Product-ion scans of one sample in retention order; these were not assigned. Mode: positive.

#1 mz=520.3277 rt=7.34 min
msms = [(133.085,2),(144.076,1),(166.089,1),(177.111,1),(221.138,1),(233.071,1),(419.227,1),(517.314,4),(517.816,4),(518.319,2),(518.818,1),(520.324,100)]

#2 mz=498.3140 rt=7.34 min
msms = [(102.069,1),(133.086,2),(144.077,1),(166.090,1),(177.112,2),(221.137,1),(233.069,1),(277.096,1),(375.196,1),(473.788,1),(495.301,6),(495.803,6),(496.299,1),(496.804,1),(498.311,100)]

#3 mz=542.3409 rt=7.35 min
msms = [(102.066,1),(133.086,2),(144.077,1),(166.089,1),(177.112,2),(207.057,1),(221.137,1),(233.068,1),(484.279,1),(539.329,3),(539.826,5),(540.330,2),(540.833,1),(542.336,100)]

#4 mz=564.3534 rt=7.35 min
msms = [(133.087,3),(144.074,2),(166.089,1),(177.114,2),(221.141,1),(233.071,1),(240.116,1),(375.204,1),(498.312,2),(498.818,1),(539.345,1),(561.343,4),(561.843,5),(562.344,2),(562.830,1),(564.350,100)]

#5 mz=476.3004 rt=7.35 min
msms = [(133.087,2),(144.077,1),(166.090,1),(177.111,2),(188.105,1),(233.069,1),(393.212,1),(473.288,5),(473.789,8),(474.289,2),(474.790,1),(476.298,100)]

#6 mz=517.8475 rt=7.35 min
msms = [(102.066,26),(133.086,100),(144.075,73),(166.087,45),(177.111,95),(188.101,36),(189.042,33),(221.140,28),(233.070,68),(277.094,52),(289.168,24),(321.123,31),(375.200,42),(419.232,28),(463.250,32),(495.307,34),(495.805,31),(507.283,23)]

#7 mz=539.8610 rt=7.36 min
msms = [(102.067,27),(133.085,100),(144.075,41),(166.092,32),(177.112,58),(196.090,31),(207.055,26),(210.114,25),(221.140,29),(233.070,30),(262.122,22),(277.101,37),(321.123,23),(331.172,36),(419.224,27),(484.282,49),(484.775,29),(525.284,23)]

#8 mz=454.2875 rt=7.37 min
msms = [(133.086,4),(144.076,2),(145.019,1),(161.060,1),(177.112,3),(189.042,2),(207.058,2),(233.070,3),(251.078,2),(277.097,1),(331.166,1),(365.138,1),(375.198,1),(429.265,1),(451.275,8),(451.777,9),(452.278,3),(454.284,100)]

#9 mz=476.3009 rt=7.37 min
msms = [(133.087,3),(144.074,1),(145.018,1),(166.090,1),(177.113,2),(178.113,1),(221.139,2),(233.069,2),(277.096,2),(278.098,1),(403.714,1),(451.273,1),(452.268,1),(473.287,8),(473.789,9),(474.290,5),(474.790,1),(476.298,100)]

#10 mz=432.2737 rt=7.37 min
msms = [(133.085,4),(163.026,2),(189.043,2),(207.053,3),(233.072,4),(243.160,2),(261.176,2),(273.133,2),(277.096,3),(287.189,2),(296.294,9),(297.297,4),(349.136,4),(429.263,4),(429.765,13),(430.267,6),(430.765,2),(432.271,100)]

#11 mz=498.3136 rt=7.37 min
msms = [(133.088,4),(144.078,3),(166.089,2),(189.043,2),(210.116,2),(233.067,1),(251.082,2),(277.098,3),(440.271,1),(495.305,7),(495.803,7),(496.306,2),(496.810,2),(498.311,100)]

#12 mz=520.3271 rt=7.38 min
msms = [(144.080,3),(166.091,3),(177.112,3),(184.076,4),(207.059,3),(233.066,3),(363.216,3),(517.316,8),(517.812,9),(518.316,4),(520.322,100)]

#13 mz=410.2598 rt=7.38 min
msms = [(133.086,6),(189.044,5),(205.097,5),(207.056,6),(233.070,8),(234.073,6),(240.114,5),(251.080,8),(277.097,12),(315.156,6),(337.670,6),(367.186,6),(386.243,5),(407.248,7),(407.751,40),(408.253,27),(408.750,7),(410.257,100)]

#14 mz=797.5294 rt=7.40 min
msms = [(665.448,1),(681.408,1),(797.522,100)]

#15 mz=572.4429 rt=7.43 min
msms = [(133.085,100),(134.091,9),(141.165,12),(177.111,48),(178.117,17),(221.138,26),(265.161,8),(297.181,8),(309.189,6),(319.197,10),(319.694,6),(327.204,6),(371.227,13),(415.252,25),(416.260,6),(461.275,8),(555.408,14),(570.874,6)]

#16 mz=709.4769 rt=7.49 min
msms = [(707.356,1),(709.471,100)]

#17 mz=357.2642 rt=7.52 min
msms = [(130.048,5),(296.295,51),(297.298,12),(298.297,4),(357.261,100)]

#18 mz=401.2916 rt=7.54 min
msms = [(109.101,2),(142.938,2),(281.246,14),(282.251,3),(283.264,1),(296.294,44),(297.296,12),(298.301,2),(319.221,1),(399.181,6),(401.287,100)]

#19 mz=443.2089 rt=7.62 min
msms = [(142.938,22),(308.292,2),(319.221,3),(339.254,3),(345.171,2),(363.248,7),(381.197,3),(443.205,100)]

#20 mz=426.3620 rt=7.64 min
msms = [(93.070,2),(95.086,4),(107.086,3),(109.100,6),(119.088,2),(123.114,3),(133.104,2),(135.117,4),(147.117,3),(307.262,100),(308.266,22),(309.270,3),(342.265,3),(426.356,15)]

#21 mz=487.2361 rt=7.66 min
msms = [(142.938,11),(144.936,1),(152.056,3),(195.059,2),(365.142,2),(366.138,1),(367.281,5),(368.287,2),(383.156,3),(383.276,1),(401.168,6),(407.274,5),(408.270,2),(419.178,9),(420.185,2),(437.187,3),(438.183,2),(487.232,100)]

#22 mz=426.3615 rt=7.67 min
msms = [(95.085,8),(107.085,5),(109.102,4),(161.129,4),(307.263,100),(308.267,20),(426.358,19)]

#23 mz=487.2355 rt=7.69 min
msms = [(133.085,8),(142.938,13),(239.151,3),(363.243,3),(365.142,3),(367.282,10),(383.153,5),(383.277,4),(401.165,6),(407.281,4),(419.180,8),(437.187,3),(487.231,100)]

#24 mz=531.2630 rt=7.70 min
msms = [(142.938,5),(195.063,2),(411.306,12),(412.307,5),(451.300,5),(487.225,2),(531.258,100)]

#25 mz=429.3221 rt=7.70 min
msms = [(296.294,5),(307.265,19),(308.259,16),(323.314,17),(324.312,7),(363.182,5),(426.352,7),(427.300,6),(429.319,100)]

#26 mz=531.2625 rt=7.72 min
msms = [(142.937,4),(411.307,12),(412.319,5),(529.347,3),(531.257,100)]

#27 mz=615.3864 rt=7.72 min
msms = [(144.077,6),(166.091,4),(177.114,6),(188.101,4),(612.374,5),(612.868,4),(615.382,100)]

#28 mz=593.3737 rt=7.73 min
msms = [(133.087,8),(144.080,5),(166.086,5),(590.359,5),(590.859,6),(591.404,7),(593.367,100)]

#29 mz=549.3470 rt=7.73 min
msms = [(177.114,6),(547.374,13),(549.343,100)]

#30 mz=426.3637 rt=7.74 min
msms = [(95.085,4),(109.100,4),(123.118,3),(133.101,2),(135.118,4),(307.264,51),(308.266,12),(322.311,100),(323.315,24),(324.317,2)]

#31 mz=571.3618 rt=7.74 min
msms = [(144.080,6),(177.113,5),(277.100,4),(493.301,4),(568.855,7),(569.267,9),(571.355,100)]

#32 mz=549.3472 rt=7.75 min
msms = [(133.084,7),(144.076,6),(177.111,3),(333.185,4),(435.217,4),(473.344,6),(546.841,8),(547.353,7),(549.345,100)]

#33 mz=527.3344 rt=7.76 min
msms = [(144.076,5),(233.073,5),(357.229,6),(401.252,5),(445.286,9),(524.825,7),(525.240,9),(525.820,5),(527.330,100)]

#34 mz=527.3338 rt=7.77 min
msms = [(133.087,7),(166.088,5),(233.068,4),(277.093,7),(357.233,6),(375.204,6),(375.240,5),(401.260,5),(419.273,5),(445.288,5),(524.335,7),(524.819,10),(525.319,4),(527.329,100)]

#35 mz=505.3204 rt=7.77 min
msms = [(133.085,6),(177.115,5),(429.323,14),(502.304,6),(502.812,5),(503.361,11),(505.315,100)]

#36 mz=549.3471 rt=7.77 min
msms = [(177.114,6),(473.341,28),(546.834,6),(547.378,35),(549.343,100)]

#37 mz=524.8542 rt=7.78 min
msms = [(125.001,25),(166.088,20),(184.073,100),(233.070,20),(251.084,18),(289.161,21),(331.219,20),(401.254,23),(445.271,26),(446.285,18),(522.353,28)]

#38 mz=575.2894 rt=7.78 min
msms = [(233.066,3),(455.335,7),(495.322,3),(571.869,3),(575.285,100)]

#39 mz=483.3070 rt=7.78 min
msms = [(104.108,6),(184.071,5),(289.169,7),(480.300,8),(483.303,100)]

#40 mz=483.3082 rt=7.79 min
msms = [(104.106,13),(125.002,7),(144.073,5),(177.111,4),(184.071,5),(289.160,7),(480.296,9),(483.304,100)]

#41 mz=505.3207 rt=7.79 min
msms = [(177.114,9),(196.137,6),(295.311,17),(429.316,13),(503.352,29),(505.315,100)]

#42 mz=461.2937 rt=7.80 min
msms = [(177.114,5),(277.101,5),(458.276,9),(459.278,5),(459.328,21),(461.289,100)]

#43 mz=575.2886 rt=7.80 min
msms = [(221.075,3),(407.200,3),(455.331,13),(456.337,4),(495.323,7),(572.348,3),(575.282,100)]

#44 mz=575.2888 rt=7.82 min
msms = [(296.295,3),(455.334,6),(456.335,3),(495.328,3),(575.285,100)]

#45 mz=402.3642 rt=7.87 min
msms = [(283.265,100),(284.267,28),(285.270,2),(402.358,12)]

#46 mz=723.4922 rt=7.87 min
msms = [(247.206,3),(723.485,100)]

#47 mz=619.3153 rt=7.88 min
msms = [(499.360,4),(617.368,17),(619.311,100)]

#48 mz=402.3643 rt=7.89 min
msms = [(283.265,100),(283.816,2),(284.267,30),(285.268,3)]

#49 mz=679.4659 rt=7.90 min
msms = [(133.086,2),(144.077,4),(177.107,3),(407.191,2),(597.342,2),(679.459,100)]

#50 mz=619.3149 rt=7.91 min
msms = [(296.294,4),(499.360,5),(617.261,4),(617.366,64),(619.307,100)]

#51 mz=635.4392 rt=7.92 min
msms = [(133.085,3),(177.114,3),(539.416,3),(635.434,100)]

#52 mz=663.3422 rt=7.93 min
msms = [(543.389,4),(661.393,21),(663.335,100)]

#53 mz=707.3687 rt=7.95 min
msms = [(587.405,2),(639.375,2),(705.421,7),(707.362,100)]

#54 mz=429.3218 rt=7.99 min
msms = [(427.303,21),(429.319,100)]

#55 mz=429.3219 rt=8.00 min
msms = [(309.276,4),(427.303,19),(429.319,100)]

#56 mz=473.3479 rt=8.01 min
msms = [(309.276,3),(471.328,15),(473.344,100)]

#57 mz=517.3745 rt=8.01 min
msms = [(468.297,7),(468.795,5),(515.352,5),(517.371,100)]

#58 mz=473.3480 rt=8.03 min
msms = [(309.281,9),(354.333,4),(471.335,14),(473.343,100)]

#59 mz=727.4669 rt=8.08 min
msms = [(727.460,100)]

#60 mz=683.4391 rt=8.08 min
msms = [(683.437,100),(683.886,2)]

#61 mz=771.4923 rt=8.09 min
msms = [(771.489,100)]

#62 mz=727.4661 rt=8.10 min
msms = [(641.337,1),(727.463,100)]

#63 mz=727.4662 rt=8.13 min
msms = [(724.463,2),(727.458,100)]

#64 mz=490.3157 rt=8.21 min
msms = [(144.074,5),(487.314,6),(487.361,52),(487.805,8),(488.295,4),(488.365,35),(490.310,100)]

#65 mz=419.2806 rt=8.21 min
msms = [(155.071,3),(171.066,2),(293.134,8),(297.278,25),(298.283,15),(299.283,2),(333.167,2),(353.199,2),(419.278,100)]

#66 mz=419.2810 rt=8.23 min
msms = [(171.062,2),(199.090,1),(293.134,5),(297.278,11),(298.282,11),(299.283,1),(333.165,2),(417.368,1),(419.277,100)]

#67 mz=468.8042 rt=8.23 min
msms = [(133.084,10),(385.183,18),(466.308,19),(468.800,100)]

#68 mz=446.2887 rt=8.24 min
msms = [(133.086,8),(333.191,7),(443.336,91),(443.779,20),(444.290,7),(444.338,60),(446.286,100)]

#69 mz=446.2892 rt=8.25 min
msms = [(333.194,5),(443.336,100),(443.780,9),(444.339,67),(446.285,59)]

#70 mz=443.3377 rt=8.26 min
msms = [(133.083,1),(166.086,2),(441.319,4),(443.335,100)]

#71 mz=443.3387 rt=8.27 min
msms = [(317.257,2),(441.320,6),(443.334,100)]

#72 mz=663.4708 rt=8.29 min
msms = [(661.438,2),(663.465,100)]

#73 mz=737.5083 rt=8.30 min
msms = [(737.116,1),(737.413,1),(737.503,100)]

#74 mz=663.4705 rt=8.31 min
msms = [(383.180,1),(661.431,1),(663.466,100)]

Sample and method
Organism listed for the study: Homo sapiens
Acquired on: maXis
Material: child mattress dust
Health: no asthma
Study: Mattress Dust
Accession: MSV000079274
